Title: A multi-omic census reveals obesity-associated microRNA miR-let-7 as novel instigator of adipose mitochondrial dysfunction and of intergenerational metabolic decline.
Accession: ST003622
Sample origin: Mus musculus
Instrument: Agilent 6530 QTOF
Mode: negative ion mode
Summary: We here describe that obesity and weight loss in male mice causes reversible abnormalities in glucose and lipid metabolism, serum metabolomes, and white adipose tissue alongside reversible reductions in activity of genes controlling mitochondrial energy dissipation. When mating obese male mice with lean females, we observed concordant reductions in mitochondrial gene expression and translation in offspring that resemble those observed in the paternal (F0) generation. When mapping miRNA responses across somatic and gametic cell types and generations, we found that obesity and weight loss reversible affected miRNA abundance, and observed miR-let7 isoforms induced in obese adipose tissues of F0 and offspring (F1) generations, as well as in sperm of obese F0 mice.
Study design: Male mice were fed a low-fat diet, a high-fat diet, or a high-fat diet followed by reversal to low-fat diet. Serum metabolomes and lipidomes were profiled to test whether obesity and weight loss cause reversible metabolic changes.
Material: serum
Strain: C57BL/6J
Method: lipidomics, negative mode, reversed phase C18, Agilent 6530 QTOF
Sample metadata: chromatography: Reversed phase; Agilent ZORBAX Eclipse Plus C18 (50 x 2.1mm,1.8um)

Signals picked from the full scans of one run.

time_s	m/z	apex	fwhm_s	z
435	403.005	1.2e3	13	-
435	269.243	1.1e3	4	-
436	171.097	1.1e3	23	-
437	269.090	1.7e3	44	-
437	253.032	1.3e3	8	-
437	362.985	1.2e3	10	-
437	421.157	2.4e3	24	-
437	283.031	1.7e3	2	-
437	233.030	1.5e3	41	-
437	253.035	1.3e3	5	-
438	860.671	3.1e3	9	-
438	618.581	2.6e3	14	-
438	1119.714	1.7e3	9	1
438	118.970	1.3e3	20	-
438	1031.693	1.2e3	10	-
438	849.659	1.1e3	10	-
438	1037.712	3.0e3	8	1
438	113.072	2.7e3	60	-
438	916.705	1.6e3	10	1
438	401.137	1.4e3	9	-
438	956.975	1.4e3	27	-
438	352.213	1.4e3	35	-
438	800.670	1.1e3	9	-
438	269.247	1.1e3	5	-
439	876.704	1.3e3	9	-
439	1201.720	1.2e3	9	1
439	797.035	1.1e3	14	-
439	422.135	2.3e3	37	-
439	101.006	2.0e3	5	-
439	878.670	1.5e3	9	1
439	195.088	1.3e3	2	-
440	697.545	2.7e3	6	-
440	321.003	1.6e3	20	-
440	864.662	1.6e3	7	1
440	466.308	1.2e3	40	-
441	365.031	1.3e3	25	-
441	202.035	1.2e3	4	-
441	280.980	1.6e3	43	-
441	942.690	1.4e3	9	1
441	797.031	1.1e3	6	-
442	217.122	2.3e3	7	-
442	782.617	1.6e3	14	-
442	423.143	1.5e3	34	-
442	830.690	1.3e3	10	-
442	269.242	1.3e3	4	-
442	221.000	1.7e3	25	-
442	782.626	1.6e3	8	-
442	139.006	1.2e3	43	-
443	297.084	1.3e3	16	-
443	223.140	2.2e3	16	-
443	101.000	2.0e3	22	-
443	203.028	1.6e3	39	-
444	397.224	1.3e3	33	-
444	240.980	1.1e3	7	-
444	353.203	2.0e3	35	-
444	737.593	1.5e3	8	-
444	223.184	1.2e3	5	-
444	485.007	1.1e3	54	-
445	656.561	2.6e3	16	-
445	179.057	1.6e3	20	-
445	359.001	1.8e3	5	-
446	965.999	1.3e3	73	-
446	417.035	1.2e3	34	-
446	655.575	2.5e3	7	-
447	619.585	1.4e3	15	-
447	470.032	1.4e3	39	-
447	253.031	1.5e3	9	-
447	684.611	1.4e3	9	-
448	730.618	1.2e3	8	-
449	138.020	1.6e3	143	-
449	798.589	1.2e3	3	-
449	799.595	1.1e3	5	-
449	708.608	2.1e3	19	-
449	134.045	1.1e3	4	-
450	690.601	1.1e3	3	-
450	644.587	3.0e3	8	1
451	734.623	1.3e3	9	-
451	840.608	1.3e3	13	1
451	447.033	1.2e3	34	-
451	300.010	2.1e3	42	-
451	729.636	1.1e3	11	-
452	382.012	1.4e3	18	-
452	158.937	1.3e3	11	-
452	440.999	1.2e3	17	-
453	964.816	1.4e3	7	1
453	365.029	1.1e3	6	-
453	784.660	1.5e3	8	1
453	280.978	1.4e3	7	-
454	754.653	3.0e3	6	1
454	710.628	2.0e3	7	1
454	720.579	1.9e3	8	1
454	651.605	1.2e3	8	-
454	824.609	2.0e3	7	1
454	873.022	1.3e3	49	-
454	724.995	1.1e3	17	-
455	447.026	1.1e3	5	-
456	696.614	1.5e3	18	-
456	669.588	2.5e3	9	-
456	485.009	1.1e3	15	-
457	808.627	2.4e3	7	1
457	288.015	1.1e3	3	-
457	423.420	2.2e3	9	1
457	531.000	1.3e3	37	-
458	746.593	2.4e3	9	1
458	695.602	2.3e3	3	-
458	670.578	2.2e3	6	1
458	269.246	1.1e3	7	-
458	155.028	1.1e3	3	-
458	930.727	2.2e3	7	-
458	695.605	2.1e3	11	-
458	632.597	1.6e3	14	1
458	680.604	1.5e3	4	-
458	441.001	1.4e3	10	-
458	722.623	1.4e3	5	-
458	938.693	1.1e3	6	1
459	869.665	1.5e3	7	-
459	297.082	1.4e3	14	-
459	810.988	1.3e3	7	-
459	202.032	1.2e3	6	-
459	856.688	2.7e3	7	-
459	892.682	2.3e3	7	1
459	875.685	1.7e3	5	1
459	202.035	1.3e3	8	-
460	931.727	1.7e3	6	1
460	195.085	1.2e3	5	-
461	171.099	1.2e3	26	-
461	321.002	1.5e3	12	-
461	240.978	1.1e3	25	-
461	806.993	1.1e3	19	-
461	850.665	1.1e3	8	-
462	288.016	1.2e3	3	-
462	417.034	1.3e3	15	-
463	960.741	2.5e3	8	1
463	155.002	2.1e3	26	-
463	174.002	1.7e3	48	-
463	523.002	1.1e3	21	-
463	202.029	1.2e3	9	-
464	225.017	1.4e3	7	-
464	454.119	1.2e3	8	-
464	421.158	1.9e3	28	-
464	403.005	1.4e3	26	-
464	179.058	1.3e3	14	-
465	376.101	1.9e3	39	-
465	240.096	1.1e3	18	-
465	709.652	3.2e3	8	-
465	181.071	1.3e3	12	-
466	441.001	1.2e3	11	-
466	552.040	1.1e3	10	-
466	744.630	1.9e3	9	-
466	746.613	1.6e3	6	-
466	822.645	1.5e3	7	1
466	745.631	1.4e3	9	-
466	362.980	1.4e3	6	-
466	227.199	1.4e3	6	-
466	401.137	1.1e3	35	-
467	668.596	2.8e3	6	1
467	796.630	1.8e3	10	-
467	812.657	1.1e3	5	-
467	365.030	1.1e3	16	-
468	220.998	1.5e3	13	-
468	321.004	1.4e3	6	-
468	284.989	1.3e3	3	-
468	219.007	1.2e3	6	-
468	742.649	2.0e3	11	1
468	134.047	1.6e3	8	-
468	772.660	1.4e3	9	1
469	668.607	2.4e3	6	-
469	537.016	2.3e3	53	1
469	716.618	2.2e3	8	1
469	337.232	1.9e3	24	-
469	403.003	1.6e3	10	-
469	832.622	1.5e3	7	1
469	269.246	1.3e3	12	-
469	146.971	1.2e3	9	-
469	284.267	1.1e3	33	-
469	300.009	2.0e3	11	-
469	777.007	1.3e3	38	-
469	650.607	1.2e3	8	1
470	1010.759	3.0e3	7	1
470	808.623	1.6e3	9	1
470	325.183	1.1e3	8	-
470	812.610	1.1e3	7	-
470	285.182	2.3e3	72	1
470	987.759	2.2e3	7	1
470	287.993	1.3e3	5	-
470	195.081	1.3e3	3	-
471	256.236	2.1e3	119	-
471	366.997	1.3e3	14	-
471	363.250	1.1e3	40	-
471	291.199	2.1e3	39	-
471	98.940	1.3e3	35	-
472	217.122	2.5e3	24	-
472	353.206	1.7e3	5	-
472	669.005	1.4e3	66	-
472	834.633	1.1e3	8	-
472	489.281	1.8e3	66	-
472	234.976	1.3e3	32	-
473	225.019	1.4e3	6	-
473	227.201	1.3e3	30	-
473	678.635	1.2e3	3	-
473	1173.850	1.1e3	5	1
473	248.963	1.7e3	4	-
474	738.658	2.8e3	12	1
474	269.085	1.1e3	3	-
474	202.033	1.2e3	8	-
476	511.347	1.2e3	5	-
476	202.029	1.2e3	5	-
477	531.004	1.1e3	5	-
478	203.026	1.6e3	52	-
478	234.978	1.2e3	8	-
478	365.032	1.2e3	9	-
478	113.989	2.0e3	140	-
479	485.004	1.3e3	15	-
479	505.000	1.2e3	41	-
479	155.028	1.1e3	7	-
479	824.691	1.2e3	11	1
480	248.960	1.9e3	6	-
480	375.178	1.2e3	38	-
480	765.628	1.1e3	11	-
481	217.122	2.4e3	7	-
481	353.203	1.8e3	53	-
481	219.005	1.7e3	68	-
481	280.980	1.6e3	25	-
481	253.031	1.4e3	3	-
481	179.056	1.4e3	14	-
482	155.001	2.7e3	21	-
482	422.136	1.8e3	4	-
482	403.117	1.1e3	6	-
482	195.086	1.1e3	3	-
483	722.664	2.5e3	10	-
484	441.001	1.1e3	15	-
484	658.588	2.8e3	7	-
484	737.632	1.3e3	7	-
484	660.587	1.2e3	6	-
485	723.665	1.3e3	12	-
485	608.992	1.1e3	11	-
485	695.004	1.5e3	45	1
485	253.034	1.2e3	7	-
486	659.590	1.4e3	9	-
486	499.171	1.2e3	42	-
486	686.607	1.2e3	12	-
486	526.983	1.1e3	4	-
487	705.617	1.6e3	8	-
487	567.011	1.2e3	35	-
487	665.628	1.1e3	8	-
487	786.675	1.5e3	6	1
487	134.047	1.2e3	16	-
488	732.627	1.3e3	6	1
488	234.978	1.3e3	14	-
488	269.246	1.2e3	4	-
488	417.037	1.1e3	25	-
488	365.028	1.1e3	3	-
488	203.102	1.1e3	28	-
488	203.030	1.2e3	8	-
489	826.625	2.2e3	6	1
489	664.623	2.1e3	9	-
489	444.984	1.7e3	54	-
489	692.644	1.4e3	3	-
489	234.975	1.1e3	10	-
489	756.666	2.5e3	8	1
489	240.977	1.3e3	12	-
489	755.655	1.2e3	5	-
490	762.623	1.8e3	6	1
490	288.020	1.2e3	4	-
490	217.121	2.5e3	9	-
490	725.647	2.5e3	10	-
490	280.979	1.6e3	12	-
490	269.091	1.4e3	4	-
490	301.009	1.1e3	42	-
491	305.164	1.4e3	3	-
491	965.997	1.3e3	163	-
491	337.227	1.2e3	11	-
492	806.649	1.4e3	9	-
492	754.678	1.3e3	10	-
492	511.350	1.3e3	83	-
492	397.226	1.2e3	60	-
492	440.995	1.2e3	2	-
493	219.007	1.6e3	10	-
493	415.306	1.5e3	55	-
493	233.029	1.2e3	18	-
493	523.001	1.2e3	12	-
493	1014.788	2.1e3	15	-
493	277.185	1.5e3	8	-
493	337.230	1.4e3	5	-
493	202.030	1.4e3	13	-
493	352.212	1.2e3	6	-
494	155.006	1.9e3	4	-
494	353.206	1.5e3	4	-
494	179.059	1.5e3	10	-
494	253.033	1.2e3	4	-
495	225.018	1.6e3	7	-
495	288.027	1.3e3	4	-
495	721.650	1.3e3	8	-
495	990.787	1.2e3	9	-
495	160.060	1.2e3	18	-
495	478.990	1.1e3	24	-
496	430.156	1.3e3	21	-
496	367.001	1.2e3	5	-
496	171.098	1.1e3	12	-
496	421.157	2.0e3	15	-
496	174.004	1.5e3	3	-
496	838.713	1.1e3	6	-
497	720.649	2.0e3	10	-
497	159.076	1.7e3	4	-
497	365.031	1.4e3	23	-
497	299.147	1.1e3	3	-
498	389.290	2.1e3	223	-
498	225.014	1.3e3	6	-
498	403.120	1.3e3	22	-
498	101.018	1.2e3	3	-
498	1015.793	1.4e3	16	-
498	423.140	1.3e3	15	-
498	179.056	1.3e3	5	-
498	611.309	1.1e3	23	-
499	283.032	2.3e3	57	-
499	174.002	1.9e3	15	-
499	100.998	1.6e3	3	-
499	444.980	1.5e3	6	-
499	277.182	1.4e3	5	-
499	1038.787	1.2e3	7	1
499	337.222	1.1e3	2	-
500	309.174	2.5e3	22	-
500	454.116	1.5e3	15	-
500	181.071	1.3e3	28	-
500	520.967	1.3e3	13	-
500	217.121	2.6e3	8	-
500	680.641	2.0e3	3	-
500	233.031	1.1e3	23	-
501	101.001	2.4e3	35	-
501	403.009	1.5e3	6	-
501	284.990	1.1e3	9	-
501	400.146	2.3e3	70	-
502	219.004	1.5e3	4	-
502	499.166	1.3e3	8	-
502	772.660	1.1e3	14	3
502	288.019	1.3e3	7	-
502	487.305	1.2e3	28	-
502	710.021	1.2e3	31	-
502	239.001	1.1e3	8	-
503	113.072	2.5e3	4	-
503	672.598	1.7e3	9	1
503	179.059	1.4e3	5	-
503	160.058	1.2e3	6	-
503	482.150	1.1e3	41	-
503	750.625	1.1e3	10	-
504	697.648	2.5e3	9	1
504	477.466	2.1e3	8	-
504	417.035	1.2e3	18	-
504	478.468	1.2e3	6	-
504	220.998	1.8e3	78	-
504	195.083	1.3e3	9	-
504	824.662	1.2e3	10	-
504	146.973	1.1e3	6	-
504	746.641	1.3e3	11	-
504	181.067	1.2e3	11	-
505	741.678	1.9e3	11	-
505	794.648	1.6e3	11	1
505	678.639	1.4e3	8	-
505	682.636	1.2e3	13	-
505	159.077	1.6e3	5	-
505	743.652	1.1e3	11	1
506	680.651	2.6e3	7	1
506	358.998	2.2e3	134	-
506	203.024	1.4e3	14	-
506	337.227	1.3e3	4	-
506	520.963	1.2e3	4	-
507	716.631	1.7e3	8	1
507	171.100	1.1e3	3	-
508	766.689	1.4e3	11	1
508	202.033	1.4e3	13	-
509	101.018	1.3e3	6	-
509	649.012	1.1e3	15	-
510	202.986	1.1e3	26	-
511	770.671	1.3e3	11	-
511	337.226	1.5e3	6	-
512	305.164	1.5e3	2	-
512	225.023	1.4e3	3	-
512	240.099	1.1e3	14	-
512	253.029	1.4e3	12	-
513	277.183	1.6e3	12	-
513	307.026	1.1e3	13	-
513	219.005	1.6e3	12	-
513	710.022	1.5e3	58	-
513	241.216	1.2e3	44	-
514	684.976	1.3e3	16	-
514	522.999	1.2e3	5	-
514	311.168	1.2e3	20	-
514	238.997	1.2e3	11	-
515	440.999	1.6e3	25	-
515	417.034	1.4e3	11	-
515	301.007	1.2e3	11	-
515	269.246	1.1e3	10	-
516	98.941	1.3e3	49	-
516	423.141	1.2e3	4	-
516	234.979	1.3e3	6	-
516	403.118	1.1e3	17	-
517	174.003	1.5e3	9	-
517	520.966	1.3e3	15	-
517	520.907	1.3e3	6	-
517	299.147	1.2e3	7	-
